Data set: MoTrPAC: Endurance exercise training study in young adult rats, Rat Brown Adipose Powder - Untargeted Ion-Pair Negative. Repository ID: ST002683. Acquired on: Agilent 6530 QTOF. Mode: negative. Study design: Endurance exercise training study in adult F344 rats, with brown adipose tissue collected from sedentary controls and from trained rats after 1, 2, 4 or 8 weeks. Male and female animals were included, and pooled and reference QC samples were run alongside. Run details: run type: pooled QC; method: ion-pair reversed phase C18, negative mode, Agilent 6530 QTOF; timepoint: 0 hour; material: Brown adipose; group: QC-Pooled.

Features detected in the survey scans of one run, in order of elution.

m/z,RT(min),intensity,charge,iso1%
825.539,14.65,2.7e3,-,-
1149.416,14.65,2.2e3,-,-
568.091,14.65,2.1e3,-,-
1108.020,14.65,2.0e3,-,-
631.295,14.65,1.9e3,-,-
1188.028,14.65,1.8e3,-,-
1062.002,14.65,1.8e3,-,-
393.164,14.68,7.2e3,-,-
985.217,14.68,6.6e3,-,-
314.162,14.68,6.4e3,-,-
905.994,14.68,6.3e3,-,-
1070.192,14.68,4.7e3,1,45
1155.169,14.68,3.9e3,-,-
1075.959,14.68,3.7e3,-,-
901.241,14.68,3.7e3,1,60
1020.312,14.68,3.6e3,-,-
1158.025,14.68,1.7e3,-,-
490.357,14.68,1.7e3,-,-
1000.306,14.70,6.2e3,1,34
482.127,14.70,5.4e3,-,-
567.105,14.70,4.6e3,-,-
990.989,14.70,4.3e3,-,-
603.304,14.70,4.1e3,-,-
1020.331,14.70,3.7e3,1,43
561.358,14.70,3.3e3,-,-
611.312,14.70,2.2e3,-,-
354.201,14.70,2.0e3,-,-
1156.033,14.70,1.9e3,-,-
1184.043,14.70,1.7e3,-,-
1000.288,14.72,6.0e3,1,50
323.168,14.72,4.0e3,-,-
659.339,14.72,2.1e3,-,-
565.318,14.72,2.1e3,-,-
475.339,14.72,1.7e3,-,-
397.224,14.73,6.5e3,-,-
643.290,14.73,4.9e3,-,-
526.318,14.73,3.0e3,-,-
570.329,14.73,2.5e3,-,-
1160.951,14.73,2.4e3,-,-
974.292,14.73,1.8e3,-,-
874.222,14.75,8.3e3,-,-
540.315,14.75,7.3e3,-,-
130.944,14.75,6.7e3,-,-
567.354,14.75,6.3e3,-,-
496.312,14.75,4.8e3,-,-
953.447,14.75,4.8e3,1,48
931.465,14.75,4.3e3,-,-
701.292,14.75,3.8e3,-,-
1044.176,14.75,3.4e3,-,-
579.305,14.75,3.4e3,-,-
562.296,14.75,3.0e3,-,-
1038.425,14.75,2.8e3,1,64
528.475,14.75,2.5e3,-,-
477.318,14.75,1.9e3,-,-
701.279,14.77,5.2e3,-,-
953.430,14.77,4.7e3,-,-
931.446,14.77,3.6e3,1,55
1038.407,14.77,3.2e3,-,-
981.004,14.77,2.6e3,-,-
474.340,14.77,2.5e3,-,-
541.311,14.77,1.9e3,-,-
495.299,14.77,1.8e3,-,-
959.199,14.80,6.2e3,-,-
486.877,14.80,5.4e3,-,-
401.898,14.80,3.8e3,-,-
489.366,14.80,3.1e3,-,-
826.787,14.80,2.9e3,-,-
911.765,14.80,2.7e3,-,-
316.921,14.80,2.7e3,-,-
894.943,14.80,2.4e3,-,-
568.353,14.80,2.3e3,-,-
996.742,14.80,2.2e3,-,-
522.303,14.82,7.0e3,1,30
765.245,14.82,5.6e3,-,-
656.832,14.82,3.6e3,-,-
741.810,14.82,3.5e3,-,-
1046.348,14.82,3.0e3,1,37
556.279,14.82,3.0e3,-,-
810.599,14.82,2.6e3,-,-
132.923,14.82,2.4e3,-,-
738.279,14.82,2.2e3,-,-
554.301,14.82,2.1e3,-,-
629.247,14.82,2.0e3,-,-
544.273,14.83,7.8e3,1,39
1089.992,14.83,3.0e3,-,-
829.297,14.83,2.7e3,1,45
637.360,14.83,2.3e3,-,-
1174.966,14.83,2.1e3,-,-
744.320,14.83,1.7e3,-,-
750.072,14.85,8.3e3,1,28
531.273,14.85,7.0e3,1,29
920.026,14.85,4.3e3,-,-
471.215,14.85,3.1e3,-,-
581.120,14.85,2.9e3,-,-
1013.267,14.85,2.8e3,1,43
388.180,14.85,2.3e3,-,-
685.274,14.85,1.7e3,-,-
651.376,14.87,7.9e3,1,40
673.358,14.87,7.0e3,1,36
552.331,14.87,6.1e3,1,36
758.336,14.87,4.8e3,-,-
502.286,14.87,3.2e3,-,-
605.246,14.87,3.2e3,-,-
1098.245,14.87,2.8e3,1,41
818.502,14.87,2.4e3,1,52
827.475,14.87,2.2e3,-,-
659.344,14.87,2.0e3,-,-
407.187,14.88,5.9e3,1,24
557.383,14.88,5.2e3,1,40
592.252,14.88,4.9e3,-,-
645.308,14.88,4.4e3,-,-
843.312,14.88,4.3e3,1,42
928.289,14.88,4.1e3,1,44
378.156,14.88,3.5e3,-,-
852.585,14.88,2.6e3,-,-
998.288,14.88,2.2e3,1,54
295.227,14.88,2.1e3,-,-
335.188,14.88,2.1e3,-,-
677.228,14.88,2.0e3,-,-
566.330,14.90,5.5e3,-,-
836.253,14.90,5.4e3,-,-
531.346,14.90,5.4e3,1,28
929.494,14.90,5.2e3,1,54
225.186,14.90,3.2e3,-,-
588.312,14.90,3.0e3,-,-
802.469,14.90,2.4e3,-,-
297.243,14.90,2.1e3,-,-
1099.447,14.90,1.9e3,1,65
415.353,14.90,1.8e3,-,-
830.509,14.90,1.8e3,-,-
582.119,14.90,1.8e3,-,-
835.050,14.92,6.8e3,1,18
751.276,14.92,6.3e3,-,-
921.232,14.92,3.5e3,-,-
1005.006,14.92,3.0e3,-,-
666.098,14.92,3.0e3,-,-
1014.471,14.92,2.9e3,1,60
568.313,14.92,2.7e3,-,-
367.215,14.93,4.9e3,-,-
594.301,14.93,3.6e3,-,-
467.310,14.93,2.1e3,-,-
759.338,14.93,2.1e3,-,-
850.469,14.95,5.8e3,-,-
811.515,14.95,5.4e3,1,52
303.232,14.95,5.1e3,-,-
714.298,14.95,4.6e3,1,39
694.233,14.95,4.3e3,-,-
892.517,14.95,4.2e3,1,65
435.211,14.95,4.1e3,-,-
573.321,14.95,3.7e3,-,-
835.514,14.95,3.2e3,1,41
872.452,14.95,2.7e3,-,-
706.284,14.95,2.4e3,-,-
884.255,14.95,2.0e3,-,-
944.943,14.95,1.9e3,-,-
977.493,14.95,1.7e3,-,-
972.371,14.97,6.9e3,1,60
1002.322,14.97,6.1e3,1,39
826.470,14.97,5.7e3,1,55
953.493,14.97,4.6e3,1,55
1026.321,14.97,3.4e3,1,59
848.452,14.97,3.3e3,-,-
779.211,14.97,3.1e3,-,-
485.324,14.97,2.8e3,-,-
740.256,14.97,2.6e3,-,-
933.431,14.97,2.2e3,1,54
825.234,14.97,2.1e3,-,-
799.276,14.97,2.0e3,-,-
161.093,14.97,2.0e3,-,-
558.293,14.97,1.9e3,-,-
687.324,14.98,5.3e3,1,29
755.210,14.98,5.0e3,1,33
945.232,14.98,4.7e3,1,46
1030.208,14.98,4.4e3,1,31
482.348,14.98,3.4e3,-,-
840.188,14.98,3.1e3,1,43
411.242,14.98,3.0e3,-,-
1115.186,14.98,2.9e3,1,34
528.277,14.98,2.6e3,-,-
986.608,14.98,2.4e3,-,-
1038.471,14.98,2.2e3,-,-
854.499,14.98,2.1e3,-,-
925.166,14.98,2.0e3,-,-
1092.649,14.98,1.9e3,-,-
1123.448,14.98,1.8e3,-,-
1148.653,15.00,6.1e3,1,71
1114.622,15.00,4.3e3,1,52
684.349,15.00,3.5e3,1,37
1128.588,15.00,3.4e3,1,71
455.270,15.00,2.3e3,-,-
1001.563,15.00,2.1e3,-,-
911.202,15.00,2.1e3,-,-
655.421,15.02,8.1e3,1,46
1019.611,15.02,7.5e3,1,62
543.306,15.02,5.6e3,-,-
557.363,15.02,5.1e3,1,40
1104.589,15.02,3.9e3,-,-
826.223,15.02,3.9e3,-,-
653.293,15.02,3.8e3,-,-
742.249,15.02,2.2e3,-,-
1074.319,15.02,2.1e3,1,46
996.180,15.02,1.7e3,-,-
1090.621,15.03,5.8e3,-,-
731.211,15.03,3.1e3,1,34
540.333,15.03,2.9e3,1,43
1175.601,15.03,2.4e3,-,-
546.283,15.03,2.1e3,-,-
970.354,15.03,1.9e3,1,64
620.358,15.03,1.7e3,-,-
1185.631,15.05,8.4e3,1,68
660.350,15.05,6.9e3,1,37
844.517,15.05,5.3e3,-,-
646.234,15.05,4.8e3,1,35
558.287,15.05,4.3e3,1,23
1080.587,15.05,3.9e3,1,53
504.309,15.05,3.2e3,-,-
830.502,15.05,2.8e3,1,56
1165.568,15.05,2.4e3,1,55
1097.678,15.05,2.4e3,-,-
816.486,15.05,2.2e3,1,52
1006.209,15.06,7.0e3,1,38
858.532,15.06,6.8e3,1,42
1091.186,15.06,4.2e3,1,40
943.510,15.06,3.4e3,1,44
271.228,15.06,2.9e3,-,-
349.206,15.06,2.9e3,-,-
1028.485,15.06,2.4e3,1,46
816.188,15.06,1.8e3,-,-
496.266,15.08,3.2e3,-,-
1176.163,15.08,3.1e3,1,45
251.201,15.08,2.9e3,-,-
608.348,15.08,2.2e3,-,-
519.366,15.08,2.1e3,-,-
671.351,15.08,2.1e3,1,42
1116.636,15.08,2.1e3,1,91
1050.320,15.10,8.0e3,1,38
767.260,15.10,5.9e3,1,38
509.155,15.10,5.0e3,1,29
433.237,15.10,3.5e3,-,-
496.231,15.10,3.5e3,-,-
679.305,15.10,2.6e3,-,-
975.500,15.10,2.1e3,-,-
852.237,15.11,3.7e3,-,-
611.272,15.11,2.9e3,-,-
937.215,15.11,2.8e3,-,-
567.290,15.11,2.5e3,-,-
568.252,15.11,2.3e3,-,-
1022.193,15.11,2.0e3,-,-
564.342,15.11,1.9e3,1,58
472.303,15.11,1.9e3,-,-
569.320,15.11,1.9e3,-,-
464.277,15.11,1.7e3,-,-
631.337,15.13,8.3e3,1,43
307.195,15.13,6.6e3,-,-
647.320,15.13,4.3e3,-,-
628.361,15.13,3.8e3,1,47
1076.652,15.13,2.4e3,1,44
1103.996,15.13,1.7e3,-,-
982.209,15.15,6.0e3,-,-
1067.186,15.15,4.1e3,-,-
680.364,15.15,3.4e3,1,44
1052.653,15.15,3.2e3,1,65
639.327,15.15,3.1e3,-,-
834.533,15.15,3.0e3,1,55
636.353,15.15,2.7e3,1,32
367.231,15.15,2.4e3,-,-
573.423,15.16,4.5e3,1,43
1152.165,15.16,3.3e3,1,30
457.402,15.16,2.0e3,-,-
592.324,15.16,1.7e3,-,-
486.876,15.18,5.9e3,-,-
571.854,15.18,5.4e3,-,-
607.262,15.18,3.8e3,1,27
473.231,15.18,3.3e3,-,-
656.365,15.18,2.9e3,1,38
764.089,15.18,2.6e3,1,44
231.943,15.18,2.6e3,-,-
593.367,15.18,2.1e3,-,-
574.331,15.18,2.1e3,-,-
381.232,15.20,6.9e3,1,35
572.304,15.20,5.6e3,1,30
594.268,15.20,5.2e3,-,-
594.133,15.20,5.0e3,1,22
656.832,15.20,4.7e3,-,-
826.787,15.20,4.5e3,-,-
679.111,15.20,3.8e3,-,-
911.763,15.20,3.4e3,-,-
1081.719,15.20,2.8e3,-,-
849.065,15.20,2.7e3,1,31
764.226,15.20,2.6e3,-,-
679.249,15.20,2.4e3,-,-
1166.697,15.20,2.0e3,-,-
849.203,15.20,1.8e3,-,-
741.810,15.21,4.0e3,-,-
401.899,15.21,3.9e3,-,-
502.294,15.21,3.6e3,1,47
438.268,15.21,3.1e3,1,24
996.741,15.21,2.7e3,-,-
801.234,15.23,6.4e3,1,34
886.212,15.23,5.4e3,1,35
458.349,15.23,5.1e3,1,38
549.320,15.23,4.5e3,1,32
971.187,15.23,4.1e3,1,39
461.323,15.23,3.9e3,1,31
1056.166,15.23,2.8e3,1,41
386.194,15.23,2.6e3,-,-
161.093,15.23,2.4e3,-,-
398.327,15.23,2.2e3,-,-
62.987,15.23,2.0e3,-,-
719.275,15.23,1.9e3,-,-
730.313,15.23,1.7e3,-,-
668.314,15.25,6.6e3,1,35
604.362,15.25,6.4e3,1,35
563.272,15.25,6.1e3,-,-
425.258,15.25,5.9e3,1,30
687.383,15.25,5.4e3,1,41
838.268,15.25,4.4e3,1,39
753.291,15.25,3.9e3,-,-
648.248,15.25,3.7e3,-,-
923.247,15.25,3.5e3,-,-
692.315,15.25,3.1e3,1,59
733.226,15.25,2.8e3,-,-
713.352,15.25,2.5e3,-,-
543.325,15.25,2.5e3,-,-
1141.145,15.25,2.5e3,-,-
818.205,15.25,2.0e3,-,-
673.368,15.25,1.8e3,1,55
924.370,15.26,5.3e3,1,49
585.305,15.26,5.2e3,1,39
481.331,15.26,4.3e3,1,48
460.284,15.26,2.7e3,-,-
382.253,15.26,1.9e3,-,-
1019.651,15.28,6.2e3,1,39
622.233,15.28,4.7e3,1,30
707.210,15.28,3.9e3,-,-
1079.671,15.28,3.0e3,-,-
792.187,15.28,2.9e3,-,-
469.286,15.28,2.9e3,-,-
515.274,15.28,2.4e3,-,-
1041.634,15.28,2.3e3,-,-
684.408,15.28,2.1e3,1,60
513.311,15.28,2.0e3,-,-
814.259,15.28,2.0e3,1,34
1126.611,15.28,1.9e3,-,-
1032.588,15.30,6.4e3,1,55
534.281,15.30,5.0e3,-,-
362.195,15.30,4.2e3,-,-
1117.564,15.30,3.9e3,1,50
820.517,15.30,2.8e3,-,-
905.566,15.30,1.9e3,-,-
792.485,15.30,1.9e3,1,49
359.219,15.31,3.8e3,-,-
143.991,15.31,3.6e3,-,-
528.474,15.31,3.0e3,-,-
724.303,15.31,2.6e3,-,-
718.354,15.31,2.2e3,-,-
382.295,15.31,1.8e3,-,-
540.332,15.33,5.1e3,1,35
1134.655,15.33,3.9e3,1,47
806.501,15.33,3.7e3,1,80
455.411,15.33,3.0e3,-,-
721.327,15.33,3.0e3,1,37
530.307,15.33,2.0e3,-,-
1131.679,15.33,1.9e3,1,57
804.537,15.33,1.8e3,-,-
309.204,15.35,8.3e3,1,19
904.566,15.35,2.7e3,-,-
982.672,15.35,2.1e3,-,-
821.518,15.35,2.0e3,-,-
982.209,15.36,8.5e3,1,35
1045.667,15.36,7.3e3,1,68
472.232,15.36,7.2e3,1,26
1067.186,15.36,5.8e3,1,27
351.221,15.36,5.1e3,-,-
950.387,15.36,4.5e3,1,49
484.364,15.36,4.1e3,1,41
1152.163,15.36,3.4e3,1,36
1067.649,15.36,3.2e3,1,56
742.273,15.36,2.5e3,1,44
569.345,15.36,1.9e3,-,-
502.371,15.36,1.8e3,-,-
1152.625,15.36,1.8e3,1,86
413.291,15.38,5.4e3,-,-
487.340,15.38,2.9e3,-,-
381.247,15.38,2.3e3,-,-
1094.647,15.38,2.2e3,-,-
1026.319,15.38,2.0e3,1,53
353.217,15.38,1.9e3,-,-
704.299,15.38,1.9e3,-,-
827.248,15.38,1.8e3,-,-
1058.604,15.40,7.5e3,1,49
321.210,15.40,5.9e3,-,-
1143.581,15.40,4.8e3,1,58
966.639,15.40,2.2e3,1,78
957.596,15.41,6.7e3,1,49
1084.620,15.41,5.7e3,1,61
1163.646,15.41,4.4e3,1,63
541.293,15.41,2.6e3,1,50
1158.113,15.41,2.4e3,-,-
1064.554,15.41,2.2e3,-,-
